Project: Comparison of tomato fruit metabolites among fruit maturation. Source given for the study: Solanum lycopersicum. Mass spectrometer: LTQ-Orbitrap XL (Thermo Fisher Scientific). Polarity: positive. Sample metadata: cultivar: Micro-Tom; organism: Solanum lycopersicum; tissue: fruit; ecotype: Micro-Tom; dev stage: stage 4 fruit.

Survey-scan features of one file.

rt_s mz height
1603 807.345 2.6e5
1603 823.340 1.0e5
1603 805.329 4.0e4
1613 899.464 7.6e4
1615 887.500 1.8e5
1615 1216.632 9.9e4
1615 582.276 9.0e4
1615 826.371 5.1e4
1615 1049.553 3.9e4
1621 1120.729 5.7e4
1623 805.329 4.2e4
1627 753.406 2.5e5
1627 740.458 6.4e4
1627 661.287 5.5e4
1629 823.340 1.8e5
1635 457.155 1.1e5
1635 430.368 7.4e4
1635 547.317 3.9e4
1637 295.102 1.3e5
1641 151.096 4.9e4
1645 510.327 7.6e4
1647 1118.723 1.9e5
1647 255.159 4.3e4
1655 596.328 1.1e5
1655 1302.597 7.1e4
1655 523.254 5.0e4
1655 558.291 4.2e4
1657 235.176 4.5e4
1657 541.264 4.1e4
1658 918.506 3.1e5
1658 594.400 8.1e4
1664 775.448 1.7e5
1668 201.008 1.7e5
1668 177.034 5.4e4
1668 542.260 4.0e4
1668 198.933 3.8e4
1674 1084.590 6.8e4
1674 1067.565 5.3e4
1676 790.458 4.5e4
1684 273.062 7.0e4
1687 273.068 2.1e5
1687 273.083 2.0e5
1687 303.086 1.9e5
1687 273.086 7.9e4
1687 197.042 3.8e4
1689 153.018 1.4e5
1689 357.028 5.2e4
1691 368.021 2.0e5
1691 569.102 1.8e5
1691 598.056 1.2e5
1691 147.044 8.3e4
1691 341.051 3.9e4
1692 273.061 6.3e4
1692 371.993 5.9e4
1692 358.067 5.6e4
1692 273.101 3.8e4
1694 273.091 6.7e4
1694 273.094 4.0e4
1697 602.311 1.5e5
1699 597.160 2.0e5
1700 235.184 5.4e4
1702 586.249 5.5e4
1702 1123.678 5.5e4
1704 235.175 3.8e4
1707 227.128 5.0e4
1711 596.328 1.0e5
1711 1086.606 8.2e4
1711 1069.579 8.0e4
1713 214.180 1.3e5
1723 235.186 4.1e4
1727 235.176 4.6e4
1729 680.197 1.1e5
1729 663.171 4.0e4
1752 982.486 2.4e5
1752 246.152 1.3e5
1774 1009.522 3.8e4
1776 226.180 3.0e5
1778 199.180 4.4e4
1792 235.176 4.0e4
1800 235.184 5.9e4
1806 776.954 5.7e4
1806 970.941 4.9e4
1808 765.750 8.2e4
1808 765.550 6.1e4
1808 777.154 5.5e4
1808 956.184 5.3e4
1808 765.950 5.2e4
1808 776.753 4.9e4
1810 834.577 1.1e5
1810 834.176 1.0e5
1810 956.435 9.4e4
1810 834.977 7.2e4
1810 970.690 5.2e4
1810 833.976 4.7e4
1810 1042.218 3.8e4
1812 834.376 1.4e5
1812 834.777 1.0e5
1812 1042.468 9.4e4
1812 1042.719 8.1e4
1812 765.349 6.4e4
1816 739.426 5.2e4
1829 808.765 5.5e4
1829 1120.729 5.3e4
1829 857.324 4.4e4
1837 158.154 3.8e4
1851 235.175 3.9e4
1855 223.064 4.2e4
1861 266.233 6.3e4
1861 173.154 4.7e4
1869 235.176 4.5e4
1883 886.428 8.0e4
1895 811.919 9.4e4
1895 541.281 4.9e4
1895 546.613 4.0e4
1896 195.088 2.5e5
1896 427.378 6.8e4
1896 327.407 5.9e4
1896 189.733 5.0e4
1898 885.374 1.2e5
1898 885.775 1.1e5
1898 1106.465 8.5e4
1898 882.581 7.5e4
1898 882.180 6.8e4
1898 327.419 6.6e4
1898 189.736 6.4e4
1898 1088.981 6.1e4
1898 189.731 4.7e4
1898 577.978 4.6e4
1898 882.982 4.5e4
1898 578.050 4.5e4
1898 198.911 4.2e4
1898 879.985 4.1e4
1898 189.742 4.1e4
1898 578.115 3.8e4
1899 121.555 2.9e5
1899 121.416 2.1e5
1899 1456.646 1.8e5
1899 818.914 1.8e5
1899 874.992 1.3e5
1899 121.582 1.1e5
1899 882.381 1.1e5
1899 874.591 1.0e5
1899 874.791 9.9e4
1899 875.192 8.9e4
1899 885.174 8.5e4
1899 1093.525 7.9e4
1899 879.384 7.4e4
1899 879.783 6.0e4
1899 875.392 5.9e4
1899 1102.473 5.8e4
1899 189.739 5.5e4
1899 879.184 5.3e4
1899 879.584 5.1e4
1899 327.412 5.1e4
1899 885.975 5.0e4
1899 1104.728 4.8e4
1899 198.916 4.8e4
1899 1109.481 4.1e4
1899 1098.480 3.8e4
1899 121.610 3.8e4
1901 1103.224 7.0e4
1901 1106.215 6.0e4
1901 882.781 6.0e4
1901 885.575 5.8e4
1901 1136.514 5.4e4
1901 1093.945 4.7e4
1902 1098.727 4.2e4
1902 578.288 4.1e4
1905 1136.265 5.0e4
1905 198.918 4.1e4
1907 121.499 3.5e5
1907 1135.513 5.3e4
1908 834.407 6.3e4
1910 1135.764 4.9e4
1913 818.412 2.1e5
1913 381.035 1.0e5
1913 382.029 8.2e4
1914 834.909 4.5e4
1916 1106.991 3.1e5
1916 886.396 6.5e4
1916 886.196 5.2e4
1916 123.055 4.9e4
1916 123.027 4.0e4
1916 123.083 3.8e4
1918 970.413 4.6e4
1918 235.185 4.4e4
1919 811.418 2.7e5
1924 289.237 8.1e4
1924 271.227 5.3e4
1927 1140.544 4.4e4
1938 158.003 2.0e5
1952 1164.786 4.8e4
1952 931.429 3.9e4
1954 1163.784 8.2e4
1954 886.428 6.2e4
1954 931.629 4.6e4
1954 932.030 4.1e4
1956 972.429 1.1e5
1956 1164.035 9.8e4
1956 931.830 4.2e4
